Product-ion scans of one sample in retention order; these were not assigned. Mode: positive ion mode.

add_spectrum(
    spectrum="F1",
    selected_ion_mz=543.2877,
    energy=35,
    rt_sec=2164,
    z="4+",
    mz_array=np.array([342.097,413.165,511.224,531.653,534.581,554.013,586.841,610.504,611.534,643.588,681.287,830.163,842.208,1906.980,1923.019,1940.033,1955.749,1956.882,1964.747,1966.503,1975.771,1976.419]),
    intensity_array=np.array([5,3,25,5,5,4,28,100,5,46,7,5,3,6,5,3,5,4,22,4,3,4])
)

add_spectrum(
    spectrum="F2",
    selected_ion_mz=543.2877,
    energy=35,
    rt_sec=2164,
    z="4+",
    mz_array=np.array([342.142,413.127,483.188,511.294,531.635,534.988,586.860,587.620,610.675,611.749,643.591,644.212,663.926,681.492,757.259,1959.191,1961.677,1984.371,1987.193,1988.954,1992.519,1998.922]),
    intensity_array=np.array([4,3,3,22,3,3,16,3,100,3,25,13,3,4,3,3,5,4,4,7,3,3])
)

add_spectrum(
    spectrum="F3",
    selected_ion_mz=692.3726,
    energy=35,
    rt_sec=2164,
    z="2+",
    mz_array=np.array([213.135,620.001,620.878,634.897,647.093,661.997,663.039,665.336,680.119,719.450,738.989,747.015,754.803,776.377,778.256,808.568,810.734,822.695,850.837,856.262,1171.609,1172.705]),
    intensity_array=np.array([13,9,14,9,8,9,10,20,8,13,7,7,7,16,7,10,6,16,10,11,100,32])
)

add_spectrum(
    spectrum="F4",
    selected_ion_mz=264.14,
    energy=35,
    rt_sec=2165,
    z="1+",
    mz_array=np.array([115.951,116.972,120.113,121.028,246.141,247.257]),
    intensity_array=np.array([100,72,18,24,3,10])
)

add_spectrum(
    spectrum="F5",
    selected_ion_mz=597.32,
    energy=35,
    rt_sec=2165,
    mz_array=np.array([230.071,268.119,322.227,329.205,339.169,340.314,365.105,367.178,368.216,419.146,436.214,437.148,453.325,463.424,464.266,465.274,481.279,482.378,571.683,578.705,579.337,585.527]),
    intensity_array=np.array([4,3,4,3,12,4,12,28,5,3,15,4,5,8,72,16,100,15,5,4,12,3])
)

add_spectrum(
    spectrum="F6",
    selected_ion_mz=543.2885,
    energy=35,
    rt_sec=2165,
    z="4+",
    mz_array=np.array([225.036,342.078,413.128,511.326,531.482,554.016,586.925,587.702,610.651,613.386,643.671,644.634,681.399,1842.608,1937.301,1962.769,1973.360,1974.768,1992.647,1994.067,1998.138,1999.931]),
    intensity_array=np.array([2,4,3,24,3,3,18,3,100,2,44,4,4,2,3,5,4,5,5,7,12,2])
)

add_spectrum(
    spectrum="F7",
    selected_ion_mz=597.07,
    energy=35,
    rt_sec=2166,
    mz_array=np.array([230.147,268.152,329.293,339.188,340.292,365.048,366.440,367.225,368.221,435.674,436.284,437.273,453.200,463.511,464.221,465.241,481.286,482.309,578.412,579.362,580.346,587.420]),
    intensity_array=np.array([7,5,4,16,4,15,6,24,7,3,12,5,8,14,75,29,100,23,3,11,3,4])
)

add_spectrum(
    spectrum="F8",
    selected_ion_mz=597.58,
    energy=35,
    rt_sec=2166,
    mz_array=np.array([230.033,339.197,340.328,357.222,365.193,366.109,367.176,368.199,436.250,437.227,453.447,464.309,465.256,481.288,482.419,544.245,553.830,560.629,571.318,579.338,580.343,585.835]),
    intensity_array=np.array([14,17,11,12,16,19,26,23,14,18,7,67,83,79,100,7,10,5,14,17,11,6])
)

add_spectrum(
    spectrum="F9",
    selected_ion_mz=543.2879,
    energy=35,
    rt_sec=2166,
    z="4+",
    mz_array=np.array([242.855,342.066,511.217,512.270,531.597,534.576,553.916,586.951,610.530,611.402,643.633,681.412,757.146,830.120,1922.524,1938.346,1941.870,1973.342,1980.622,1992.179,1993.118,1997.202]),
    intensity_array=np.array([3,5,29,3,7,5,7,25,100,6,45,7,5,3,3,6,6,19,4,4,13,4])
)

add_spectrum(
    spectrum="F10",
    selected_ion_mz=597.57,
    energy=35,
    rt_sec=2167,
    mz_array=np.array([339.330,340.393,357.086,365.221,366.194,367.164,368.299,436.827,463.684,464.377,465.244,481.413,482.294,492.798,536.509,553.497,562.358,564.567,574.916,579.950,580.673,586.425]),
    intensity_array=np.array([6,8,15,6,10,14,27,12,6,13,89,26,100,18,6,6,9,15,6,10,9,9])
)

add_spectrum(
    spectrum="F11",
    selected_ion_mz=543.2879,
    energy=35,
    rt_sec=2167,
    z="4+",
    mz_array=np.array([224.953,342.162,413.107,511.356,531.586,532.195,587.005,610.689,643.711,645.025,646.272,681.661,830.175,1869.748,1902.957,1940.470,1960.910,1967.958,1969.150,1969.908,1975.076,1980.660]),
    intensity_array=np.array([2,5,3,27,2,2,29,100,53,2,2,3,2,2,2,11,44,3,3,7,8,23])
)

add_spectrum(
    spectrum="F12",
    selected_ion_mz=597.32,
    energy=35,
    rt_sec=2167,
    mz_array=np.array([195.066,230.101,267.988,329.177,339.212,357.320,365.151,367.095,368.132,436.313,437.244,446.232,453.333,463.548,464.269,465.341,481.286,482.365,560.557,578.665,579.371,580.380]),
    intensity_array=np.array([3,6,3,5,14,3,11,33,6,15,4,3,8,12,76,12,100,23,5,4,13,5])
)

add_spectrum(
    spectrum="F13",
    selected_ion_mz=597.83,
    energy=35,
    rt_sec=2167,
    mz_array=np.array([340.300,357.439,366.076,367.184,368.128,437.399,453.504,454.268,464.243,465.233,466.182,481.588,482.326,493.005,543.411,544.638,548.441,553.483,571.492,579.449,580.437,581.565]),
    intensity_array=np.array([10,13,6,22,25,8,11,6,21,99,13,45,100,10,9,13,8,7,15,6,23,7])
)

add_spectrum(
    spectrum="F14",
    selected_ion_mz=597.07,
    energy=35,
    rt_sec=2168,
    mz_array=np.array([195.055,212.003,230.120,268.222,329.265,339.235,365.101,366.037,367.236,368.226,436.365,437.232,453.379,464.165,465.205,481.260,482.422,571.314,573.762,578.700,579.424,580.458]),
    intensity_array=np.array([2,2,5,3,6,13,13,3,28,4,14,3,6,92,16,100,19,2,2,4,11,3])
)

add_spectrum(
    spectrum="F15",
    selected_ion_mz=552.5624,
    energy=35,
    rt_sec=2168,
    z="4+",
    mz_array=np.array([422.572,465.534,489.089,498.626,520.040,536.189,536.949,655.338,687.310,693.112,697.597,698.572,715.392,1947.911,1953.449,1964.305,1968.478,1977.406,1987.337,1991.232,1992.135,1999.504]),
    intensity_array=np.array([3,4,3,17,7,6,11,23,6,100,4,2,2,9,8,4,3,5,4,14,5,9])
)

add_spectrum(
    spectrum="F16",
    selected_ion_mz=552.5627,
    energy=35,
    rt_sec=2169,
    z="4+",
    mz_array=np.array([422.448,465.430,498.504,519.946,536.273,537.069,602.364,655.320,683.594,687.327,692.978,693.723,697.516,715.353,720.048,1928.891,1949.530,1951.026,1981.296,1987.114,1994.150,1998.440]),
    intensity_array=np.array([2,6,19,11,16,6,3,18,2,3,100,6,6,3,3,2,6,3,2,9,4,3])
)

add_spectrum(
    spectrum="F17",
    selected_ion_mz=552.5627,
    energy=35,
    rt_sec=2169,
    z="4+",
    mz_array=np.array([465.373,498.607,499.548,520.089,536.424,537.262,655.427,692.683,693.285,697.591,698.505,715.462,1929.495,1940.011,1942.484,1949.333,1954.459,1979.500,1980.496,1985.852,1990.737,1992.893]),
    intensity_array=np.array([3,18,3,9,16,8,18,14,100,6,3,3,7,5,3,4,9,6,7,6,4,5])
)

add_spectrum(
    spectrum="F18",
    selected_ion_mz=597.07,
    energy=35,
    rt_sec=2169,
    mz_array=np.array([195.075,230.096,268.197,322.265,329.269,339.183,340.207,365.122,367.131,368.176,382.293,419.051,436.209,437.142,453.301,464.163,465.258,481.252,482.360,571.308,578.575,579.397]),
    intensity_array=np.array([2,7,3,2,3,13,2,10,29,3,3,4,9,3,5,75,13,100,21,4,4,15])
)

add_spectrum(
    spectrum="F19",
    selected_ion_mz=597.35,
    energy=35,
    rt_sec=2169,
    mz_array=np.array([230.078,267.987,322.163,329.095,339.201,340.351,365.045,366.045,367.201,368.227,418.982,436.202,437.319,453.197,463.551,464.233,465.182,481.279,482.301,578.321,579.314,580.255]),
    intensity_array=np.array([6,4,3,4,15,5,14,4,31,5,3,11,3,5,9,76,17,100,25,4,13,3])
)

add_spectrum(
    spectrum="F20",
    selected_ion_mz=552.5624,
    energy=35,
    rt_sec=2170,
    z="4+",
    mz_array=np.array([465.461,491.667,498.520,519.993,536.181,537.018,539.447,649.762,655.280,687.965,692.945,693.885,697.388,698.330,1826.290,1844.427,1971.905,1977.459,1980.319,1988.736,1993.945,1998.172]),
    intensity_array=np.array([8,3,13,11,10,12,3,3,21,3,100,5,5,3,4,7,8,4,6,3,3,12])
)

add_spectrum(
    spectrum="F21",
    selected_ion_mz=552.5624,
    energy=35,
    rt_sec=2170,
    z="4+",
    mz_array=np.array([422.431,465.512,498.567,520.056,536.303,537.186,655.364,687.617,693.131,697.536,698.247,715.402,1848.117,1906.658,1924.695,1949.266,1962.673,1971.372,1972.166,1992.861,1994.303,1995.255]),
    intensity_array=np.array([3,5,17,13,16,9,25,3,100,6,7,4,3,6,3,5,3,8,35,10,6,6])
)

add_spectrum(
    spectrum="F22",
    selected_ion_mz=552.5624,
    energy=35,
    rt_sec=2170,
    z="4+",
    mz_array=np.array([465.505,489.118,498.664,520.065,536.401,537.335,655.489,683.838,687.204,693.174,694.105,697.718,715.442,1926.552,1936.831,1941.401,1964.771,1969.638,1971.776,1984.253,1997.073,1997.762]),
    intensity_array=np.array([3,3,22,11,17,7,22,2,3,100,5,5,4,3,4,8,2,7,2,3,3,2])
)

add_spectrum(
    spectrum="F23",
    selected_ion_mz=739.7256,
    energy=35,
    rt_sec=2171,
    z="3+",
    mz_array=np.array([641.344,679.490,870.161,871.864,960.848,961.668,1017.449,1018.952,1888.702,1902.044,1918.150,1935.282,1938.338,1941.811,1961.998,1976.108,1978.887,1979.686,1990.222,1995.142,1998.648,1999.417]),
    intensity_array=np.array([9,33,12,15,100,23,12,24,10,9,21,16,11,16,11,15,9,25,35,95,12,9])
)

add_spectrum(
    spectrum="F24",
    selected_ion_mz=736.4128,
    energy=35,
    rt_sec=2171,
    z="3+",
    mz_array=np.array([649.814,655.217,683.658,687.169,693.168,694.482,697.761,725.273,803.811,971.546,972.306,982.356,1039.048,1040.342,1041.208,1945.905,1948.053,1949.405,1955.693,1966.756,1970.659,1997.428]),
    intensity_array=np.array([7,10,11,17,100,8,7,11,9,10,8,15,10,19,8,17,13,9,43,8,16,14])
)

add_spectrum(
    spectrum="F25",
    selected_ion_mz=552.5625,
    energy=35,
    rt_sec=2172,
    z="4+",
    mz_array=np.array([422.637,465.452,491.651,498.572,519.933,536.419,537.276,655.393,687.096,693.125,697.458,698.322,715.276,1921.188,1942.807,1960.605,1965.738,1981.191,1981.925,1985.156,1986.501,1995.443]),
    intensity_array=np.array([2,3,3,20,9,13,5,19,5,100,5,3,3,2,2,3,3,3,2,6,2,5])
)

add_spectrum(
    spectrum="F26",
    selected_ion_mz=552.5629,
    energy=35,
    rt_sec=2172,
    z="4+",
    mz_array=np.array([465.572,498.474,519.858,536.351,537.162,655.309,692.932,693.767,697.581,715.440,1904.124,1921.633,1934.531,1944.849,1948.297,1975.671,1983.745,1989.555,1990.538,1991.921,1992.930,1998.471]),
    intensity_array=np.array([5,19,7,14,5,17,100,5,5,3,9,4,10,3,10,4,15,15,6,4,7,5])
)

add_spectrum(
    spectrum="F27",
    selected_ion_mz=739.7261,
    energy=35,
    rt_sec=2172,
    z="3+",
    mz_array=np.array([618.130,635.464,641.193,678.653,679.661,728.385,784.842,839.094,868.583,869.889,870.499,891.843,926.358,952.327,960.883,961.631,1017.334,1018.828,1019.786,1971.313,1973.961,1998.192]),
    intensity_array=np.array([6,5,9,17,37,5,7,5,4,9,9,4,6,7,100,19,8,23,6,9,7,5])
)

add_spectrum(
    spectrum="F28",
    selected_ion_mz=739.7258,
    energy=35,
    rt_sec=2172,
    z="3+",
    mz_array=np.array([618.027,641.184,678.596,679.579,784.736,870.163,925.659,926.751,952.384,960.835,1017.359,1018.511,1019.193,1901.877,1932.519,1961.373,1964.324,1965.432,1992.208,1994.709,1996.420,1998.547]),
    intensity_array=np.array([6,7,16,28,5,14,7,8,5,100,5,8,13,5,9,5,17,9,9,6,5,9])
)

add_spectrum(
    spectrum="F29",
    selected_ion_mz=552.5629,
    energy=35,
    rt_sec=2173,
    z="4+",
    mz_array=np.array([465.525,489.164,498.664,520.177,536.288,537.194,544.012,655.430,686.932,693.129,697.456,698.376,715.257,747.292,1921.820,1943.056,1945.243,1948.784,1965.089,1970.925,1988.952,1998.258]),
    intensity_array=np.array([7,2,23,10,10,10,2,18,2,100,3,4,3,2,3,12,10,3,7,6,3,2])
)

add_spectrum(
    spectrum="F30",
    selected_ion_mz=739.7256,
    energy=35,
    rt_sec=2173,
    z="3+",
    mz_array=np.array([618.409,641.344,678.769,679.752,784.750,806.239,868.950,869.984,870.768,925.827,926.901,952.013,960.887,961.737,1017.334,1018.532,1019.273,1979.381,1983.745,1985.975,1995.660,1997.792]),
    intensity_array=np.array([8,8,20,34,7,6,9,9,7,7,9,10,100,27,12,11,18,12,14,4,12,8])
)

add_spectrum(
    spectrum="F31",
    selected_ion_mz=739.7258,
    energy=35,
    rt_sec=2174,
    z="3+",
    mz_array=np.array([618.319,641.219,672.720,678.603,679.583,784.475,868.848,869.886,870.638,925.915,926.742,951.886,952.695,960.568,961.192,1017.252,1018.783,1956.898,1976.929,1978.560,1993.797,1999.347]),
    intensity_array=np.array([10,12,8,21,55,9,8,16,9,16,7,15,8,98,100,22,35,19,13,92,8,38])
)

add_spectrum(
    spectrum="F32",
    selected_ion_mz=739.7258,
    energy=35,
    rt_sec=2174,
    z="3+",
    mz_array=np.array([618.205,641.066,648.713,678.719,679.654,680.278,784.838,868.784,869.896,870.683,926.514,952.352,960.856,961.701,1017.411,1018.820,1019.723,1876.048,1975.449,1984.599,1989.158,1998.201]),
    intensity_array=np.array([7,5,6,19,28,10,8,6,5,9,10,9,100,45,7,24,4,5,11,16,5,22])
)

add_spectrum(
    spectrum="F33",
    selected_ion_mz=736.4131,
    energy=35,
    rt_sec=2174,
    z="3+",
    mz_array=np.array([650.328,655.440,677.986,683.607,687.363,688.268,693.146,694.285,724.947,804.292,910.077,925.590,971.921,982.370,1038.902,1040.281,1041.114,1948.574,1957.777,1978.111,1991.846,1997.616]),
    intensity_array=np.array([6,15,4,14,20,5,100,5,6,5,5,7,17,17,5,22,8,34,6,7,10,14])
)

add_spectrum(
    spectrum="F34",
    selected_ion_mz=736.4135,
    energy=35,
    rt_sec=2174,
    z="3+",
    mz_array=np.array([650.356,655.252,683.577,687.174,693.004,693.901,724.821,803.835,909.962,925.386,971.472,972.096,982.035,982.636,1040.305,1872.101,1977.022,1978.905,1981.012,1988.676,1994.624,1998.506]),
    intensity_array=np.array([6,11,8,15,100,8,14,7,8,8,8,7,10,7,24,8,8,6,7,21,13,9])
)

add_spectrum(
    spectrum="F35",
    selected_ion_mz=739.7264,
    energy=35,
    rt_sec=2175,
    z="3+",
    mz_array=np.array([673.681,678.647,679.586,728.420,784.757,869.962,912.240,925.777,926.811,951.584,952.431,960.804,961.695,1017.284,1018.867,1960.838,1965.542,1980.235,1982.285,1987.138,1988.167,1999.177]),
    intensity_array=np.array([4,12,31,5,8,13,5,7,6,5,10,100,8,12,19,31,8,22,7,5,6,5])
)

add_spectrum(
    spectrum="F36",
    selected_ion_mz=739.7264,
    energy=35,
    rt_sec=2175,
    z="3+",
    mz_array=np.array([678.791,679.590,680.288,728.319,806.201,868.894,869.979,870.905,925.760,926.696,952.527,960.827,961.784,1017.230,1018.918,1019.877,1893.469,1956.911,1981.057,1985.605,1994.741,1999.485]),
    intensity_array=np.array([20,38,9,7,8,7,10,8,10,9,8,100,41,16,17,9,12,6,14,10,11,10])
)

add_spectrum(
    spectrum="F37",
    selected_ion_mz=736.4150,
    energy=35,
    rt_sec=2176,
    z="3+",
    mz_array=np.array([650.324,655.416,683.648,687.301,688.168,693.165,725.363,803.752,860.930,925.279,971.891,982.418,983.296,1031.492,1039.375,1040.413,1913.857,1972.747,1982.062,1985.558,1986.216,1989.403]),
    intensity_array=np.array([5,10,8,14,6,100,9,10,6,6,10,17,8,7,8,21,7,5,16,6,23,12])
)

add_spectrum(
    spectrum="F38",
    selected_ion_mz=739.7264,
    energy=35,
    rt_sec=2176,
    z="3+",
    mz_array=np.array([618.624,641.489,679.062,679.962,806.251,869.061,870.364,926.431,927.404,960.935,961.831,1017.426,1018.182,1018.943,1019.688,1915.222,1937.323,1949.547,1972.245,1989.393,1992.606,1997.793]),
    intensity_array=np.array([6,8,30,43,6,7,19,7,7,100,38,9,8,20,9,20,8,6,8,11,6,11])
)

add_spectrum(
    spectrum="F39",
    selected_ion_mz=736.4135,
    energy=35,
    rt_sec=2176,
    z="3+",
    mz_array=np.array([655.155,683.663,687.181,692.981,694.006,725.197,803.609,910.069,925.320,971.823,982.247,1031.406,1039.597,1040.461,1938.312,1950.399,1965.205,1968.998,1975.390,1978.757,1992.708,1999.185]),
    intensity_array=np.array([15,12,22,100,12,14,8,9,7,18,17,6,7,18,6,11,24,7,7,14,10,6])
)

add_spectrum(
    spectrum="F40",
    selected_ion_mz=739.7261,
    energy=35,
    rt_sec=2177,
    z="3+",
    mz_array=np.array([618.037,672.883,678.761,679.654,680.466,784.753,869.369,870.527,925.819,926.834,952.319,953.280,960.817,961.640,962.530,1017.298,1018.482,1019.291,1961.016,1965.440,1968.443,1996.096]),
    intensity_array=np.array([8,8,21,35,8,9,10,16,7,11,8,6,100,33,7,11,11,12,13,8,11,14])
)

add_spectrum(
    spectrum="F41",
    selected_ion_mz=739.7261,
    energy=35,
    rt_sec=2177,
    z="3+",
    mz_array=np.array([641.203,678.778,679.857,728.541,784.837,869.087,870.811,926.970,952.225,953.285,960.924,961.839,1017.373,1018.936,1019.641,1912.187,1932.845,1959.095,1983.248,1988.599,1995.961,1997.097]),
    intensity_array=np.array([14,19,39,10,8,15,23,9,15,9,100,75,12,24,14,55,15,9,13,21,13,24])
)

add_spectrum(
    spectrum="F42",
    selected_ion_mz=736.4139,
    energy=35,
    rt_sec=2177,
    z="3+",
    mz_array=np.array([520.547,650.234,655.234,678.066,683.522,687.298,692.951,694.119,725.110,803.500,910.074,925.335,963.280,971.776,973.741,982.431,1032.052,1040.313,1857.022,1926.776,1963.037,1993.906]),
    intensity_array=np.array([4,4,17,4,11,11,100,10,8,8,16,7,6,13,5,22,6,32,4,4,11,19])
)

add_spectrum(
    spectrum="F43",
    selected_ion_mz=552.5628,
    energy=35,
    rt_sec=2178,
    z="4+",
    mz_array=np.array([465.686,491.897,498.644,513.201,520.150,536.085,536.948,543.790,655.482,687.413,688.257,692.810,693.443,695.230,697.566,698.497,715.369,1939.778,1984.613,1985.868,1989.423,1991.735]),
    intensity_array=np.array([6,4,31,5,15,12,29,4,31,6,3,65,100,3,6,4,5,5,6,18,4,4])
)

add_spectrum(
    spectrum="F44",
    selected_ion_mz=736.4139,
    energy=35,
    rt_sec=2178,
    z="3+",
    mz_array=np.array([655.410,683.558,687.536,692.818,693.424,724.737,725.492,803.758,925.240,971.985,972.773,982.296,983.107,1031.462,1039.042,1040.013,1040.794,1931.467,1980.347,1982.031,1985.007,1989.933]),
    intensity_array=np.array([21,12,25,54,100,10,11,9,12,20,8,21,12,8,8,12,33,9,16,9,15,9])
)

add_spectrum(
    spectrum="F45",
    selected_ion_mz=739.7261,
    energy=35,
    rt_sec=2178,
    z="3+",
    mz_array=np.array([298.259,618.051,641.539,650.384,673.782,678.714,679.575,680.296,869.020,870.207,926.053,926.907,952.394,960.892,961.872,1017.435,1018.820,1019.580,1954.276,1979.766,1993.089,1995.858]),
    intensity_array=np.array([5,8,9,5,5,21,38,13,6,13,9,6,7,100,43,14,15,8,8,7,13,5])
)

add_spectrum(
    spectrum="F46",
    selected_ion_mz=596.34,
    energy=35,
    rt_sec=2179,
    mz_array=np.array([230.132,268.162,329.084,337.086,339.253,365.174,367.145,419.142,436.259,453.283,464.192,481.375,504.604,542.375,557.974,564.621,572.553,573.383,575.836,579.334,583.479,584.502]),
    intensity_array=np.array([7,4,6,5,15,11,31,4,18,8,95,100,8,8,5,7,15,8,5,10,7,4])
)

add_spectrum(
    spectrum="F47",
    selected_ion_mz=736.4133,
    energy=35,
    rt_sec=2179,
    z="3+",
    mz_array=np.array([655.410,683.801,687.025,687.823,692.882,693.554,721.861,725.200,803.738,925.747,971.812,982.174,982.893,1031.882,1038.990,1040.118,1041.115,1960.668,1963.607,1989.023,1994.152,1998.977]),
    intensity_array=np.array([18,17,11,15,82,100,8,25,11,10,25,16,17,8,9,30,33,9,12,10,8,19])
)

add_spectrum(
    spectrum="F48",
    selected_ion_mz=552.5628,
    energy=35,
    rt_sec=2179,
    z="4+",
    mz_array=np.array([465.580,498.535,499.286,520.238,536.062,536.870,543.779,655.228,656.034,687.258,692.624,693.261,697.691,698.686,715.368,1976.897,1978.233,1996.103,1999.272]),
    intensity_array=np.array([2,11,6,6,4,14,4,12,4,4,6,100,5,2,2,8,8,7,3])
)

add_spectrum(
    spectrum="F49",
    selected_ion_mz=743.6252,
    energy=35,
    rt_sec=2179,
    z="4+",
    mz_array=np.array([710.666,717.695,800.572,838.421,872.306,876.872,913.158,914.065,918.800,919.944,950.494,956.605,1927.225,1932.832,1946.973,1948.123,1972.184,1974.015,1977.443,1982.393,1984.066,1990.536]),
    intensity_array=np.array([17,22,25,22,18,39,23,16,46,95,18,100,29,16,19,20,22,47,39,49,20,40])
)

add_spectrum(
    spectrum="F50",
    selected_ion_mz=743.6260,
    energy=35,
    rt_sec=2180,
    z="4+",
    mz_array=np.array([708.637,717.739,800.643,876.730,913.120,913.878,915.825,918.825,919.775,950.656,956.431,957.138,1941.191,1951.186,1952.635,1953.928,1958.532,1959.643,1960.865,1974.449,1989.684,1999.982]),
    intensity_array=np.array([18,35,36,40,41,25,26,55,68,29,100,19,22,20,22,97,19,20,51,43,22,18])
)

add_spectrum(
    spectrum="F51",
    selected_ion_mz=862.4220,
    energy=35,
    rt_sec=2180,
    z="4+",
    mz_array=np.array([824.938,827.646,829.588,832.074,836.601,1016.721,1038.913,1039.799,1048.404,1058.008,1071.300,1077.327,1882.973,1893.799,1915.380,1918.179,1927.979,1934.543,1943.872,1948.506,1960.419,1988.906]),
    intensity_array=np.array([12,16,32,30,24,30,18,12,15,11,17,100,20,13,11,25,11,36,12,39,33,83])
)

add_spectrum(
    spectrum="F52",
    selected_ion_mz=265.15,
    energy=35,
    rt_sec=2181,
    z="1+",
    mz_array=np.array([116.020,117.045,165.980,219.120,236.948,247.058]),
    intensity_array=np.array([5,3,100,8,2,8])
)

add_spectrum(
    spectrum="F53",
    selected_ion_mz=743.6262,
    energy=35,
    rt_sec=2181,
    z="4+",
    mz_array=np.array([717.928,800.675,838.221,871.743,876.559,877.164,913.385,915.856,918.847,919.912,950.258,956.619,958.293,1861.259,1885.014,1944.771,1947.225,1968.058,1973.112,1976.918,1993.648,1998.171]),
    intensity_array=np.array([28,19,13,15,13,24,14,12,57,65,12,100,14,17,13,13,19,46,19,12,45,48])
)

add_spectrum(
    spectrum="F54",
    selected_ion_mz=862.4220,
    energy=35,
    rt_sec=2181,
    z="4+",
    mz_array=np.array([708.693,825.405,829.763,831.997,836.617,1005.179,1016.426,1017.175,1039.724,1077.127,1078.071,1894.881,1928.297,1934.311,1955.135,1956.229,1965.886,1971.706,1979.880,1992.135,1995.661,1999.189]),
    intensity_array=np.array([30,27,58,55,42,23,26,44,31,100,45,20,57,21,41,39,69,43,34,52,30,34])
)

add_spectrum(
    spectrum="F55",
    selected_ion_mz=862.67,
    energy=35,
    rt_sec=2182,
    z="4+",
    mz_array=np.array([803.772,829.500,832.149,963.093,996.975,1016.455,1017.352,1039.060,1077.128,1077.838,1115.089,1874.287,1919.717,1950.141,1952.503,1961.443,1972.574,1976.271,1978.051,1979.327,1988.413,1990.414]),
    intensity_array=np.array([23,75,51,22,22,44,38,32,93,35,32,26,26,37,100,22,75,55,23,39,48,46])
)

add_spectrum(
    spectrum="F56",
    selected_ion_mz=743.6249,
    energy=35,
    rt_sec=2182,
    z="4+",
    mz_array=np.array([717.665,730.494,794.712,800.720,872.596,877.097,913.335,914.005,918.674,919.724,950.798,956.575,1893.197,1917.154,1941.033,1975.261,1980.918,1986.294,1990.097,1990.779,1993.027,1999.939]),
    intensity_array=np.array([46,14,20,38,16,25,17,17,58,79,21,100,74,17,24,26,44,21,53,17,82,68])
)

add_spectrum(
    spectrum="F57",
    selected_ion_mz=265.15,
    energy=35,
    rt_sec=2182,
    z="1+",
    mz_array=np.array([165.962,219.099,236.876,247.093]),
    intensity_array=np.array([100,8,2,8])
)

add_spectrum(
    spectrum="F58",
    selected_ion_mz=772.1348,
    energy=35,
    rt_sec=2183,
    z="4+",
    mz_array=np.array([734.692,737.271,741.729,746.244,800.614,838.405,876.697,915.755,951.130,956.904,957.881,988.653,994.578,1818.750,1913.901,1942.178,1958.758,1959.684,1988.066,1990.915,1995.865,1997.199]),
    intensity_array=np.array([11,13,15,16,8,10,8,11,10,22,48,13,29,8,20,7,14,25,15,100,12,13])
)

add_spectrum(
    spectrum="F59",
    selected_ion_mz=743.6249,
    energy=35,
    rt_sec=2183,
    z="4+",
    mz_array=np.array([708.766,713.215,717.687,800.738,876.728,906.871,912.738,913.585,918.976,920.019,947.241,950.756,956.627,1865.597,1927.579,1937.165,1971.697,1979.984,1982.171,1990.019,1991.561,1995.948]),
    intensity_array=np.array([10,12,22,35,16,11,11,19,70,48,11,16,100,10,20,34,19,34,23,20,16,13])
)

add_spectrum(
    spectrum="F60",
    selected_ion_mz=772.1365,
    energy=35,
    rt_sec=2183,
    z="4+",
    mz_array=np.array([737.243,741.678,746.031,759.614,876.990,914.070,951.730,956.945,957.906,988.882,994.643,1922.808,1938.837,1956.256,1968.787,1970.619,1976.207,1977.328,1983.972,1994.109,1996.744,1998.834]),
    intensity_array=np.array([30,49,28,14,20,13,13,33,100,13,68,26,46,15,14,42,15,22,17,24,69,24])
)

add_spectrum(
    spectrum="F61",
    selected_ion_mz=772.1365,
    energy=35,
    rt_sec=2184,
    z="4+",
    mz_array=np.array([708.783,734.920,741.768,746.147,759.347,838.465,915.753,919.786,956.889,957.946,988.762,994.542,995.258,1924.596,1938.301,1948.432,1951.469,1952.891,1961.473,1979.735,1982.852,1988.988]),
    intensity_array=np.array([19,21,72,27,19,22,26,21,29,100,35,71,24,26,18,21,22,26,46,35,21,39])
)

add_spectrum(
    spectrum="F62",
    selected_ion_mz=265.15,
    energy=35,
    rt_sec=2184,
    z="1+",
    mz_array=np.array([166.069,219.129,246.975]),
    intensity_array=np.array([100,9,8])
)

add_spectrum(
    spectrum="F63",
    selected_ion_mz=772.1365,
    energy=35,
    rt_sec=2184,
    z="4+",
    mz_array=np.array([708.564,737.263,741.530,758.954,759.848,800.679,838.206,915.872,919.654,944.917,950.874,956.784,957.714,988.560,994.500,1960.143,1968.466,1974.187,1976.701,1983.688,1990.153,1997.648]),
    intensity_array=np.array([19,16,18,20,12,22,12,17,17,13,15,26,100,21,73,41,32,25,18,12,40,14])
)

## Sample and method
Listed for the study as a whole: food metagenome, blank sample
Acquired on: LTQ-FT (Thermo Fisher Scientific)
Run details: organism: food metagenome; food: Pork hum
Dataset: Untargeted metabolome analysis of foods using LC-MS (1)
